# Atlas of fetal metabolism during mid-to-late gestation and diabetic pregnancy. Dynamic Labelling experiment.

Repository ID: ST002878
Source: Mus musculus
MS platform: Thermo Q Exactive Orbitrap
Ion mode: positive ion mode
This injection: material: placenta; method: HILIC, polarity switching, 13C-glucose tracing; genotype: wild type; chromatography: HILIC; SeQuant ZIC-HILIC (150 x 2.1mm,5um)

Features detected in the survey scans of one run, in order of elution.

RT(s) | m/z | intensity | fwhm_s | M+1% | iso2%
57 | 356.0602 | 4.2e3 | 40 | - | -
57 | 482.4045 | 3.8e3 | 23 | - | -
57 | 184.0967 | 3.6e3 | 50 | - | -
57 | 199.0961 | 3.2e3 | 37 | - | -
57 | 278.2014 | 3.1e3 | 27 | - | -
57 | 185.1282 | 2.7e3 | 23 | - | -
61 | 158.0962 | 3.9e3 | 76 | - | -
61 | 277.0942 | 3.8e3 | 36 | - | -
61 | 143.0894 | 2.6e3 | 36 | - | -
64 | 197.1168 | 4.7e3 | 36 | - | -
64 | 316.1874 | 4.2e3 | 43 | - | -
64 | 99.0443 | 4.1e3 | 43 | - | -
64 | 242.2220 | 4.0e3 | 46 | - | -
64 | 234.0888 | 3.9e3 | 26 | - | -
64 | 130.0651 | 3.9e3 | 43 | - | -
64 | 394.1880 | 3.5e3 | 60 | - | -
64 | 140.0816 | 3.5e3 | 33 | - | -
64 | 284.1680 | 3.3e3 | 33 | - | -
64 | 121.0283 | 3.2e3 | 33 | - | -
64 | 302.1379 | 2.6e3 | 33 | - | -
67 | 112.0760 | 1.1e4 | 27 | - | -
67 | 220.1816 | 4.6e3 | 13 | - | -
67 | 309.1798 | 2.9e3 | 30 | - | -
71 | 144.9819 | 5.9e4 | 63 | - | -
71 | 143.1541 | 1.4e4 | 40 | - | -
71 | 171.1015 | 4.3e3 | 53 | - | -
71 | 101.0712 | 4.0e3 | 26 | - | -
71 | 88.0219 | 3.4e3 | 56 | - | -
71 | 258.1526 | 3.3e3 | 39 | - | -
71 | 172.1193 | 3.0e3 | 33 | - | -
71 | 213.1118 | 2.8e3 | 27 | - | -
71 | 259.1684 | 2.6e3 | 23 | - | -
74 | 95.0855 | 1.1e5 | 44 | - | -
74 | 90.0917 | 6.7e4 | 33 | - | -
74 | 261.1205 | 1.9e4 | 72 | - | -
74 | 112.1002 | 8.2e3 | 29 | - | -
74 | 252.0246 | 5.4e3 | 33 | - | -
74 | 213.1479 | 3.4e3 | 29 | - | -
74 | 198.1486 | 3.2e3 | 23 | - | -
74 | 196.1331 | 3.1e3 | 30 | - | -
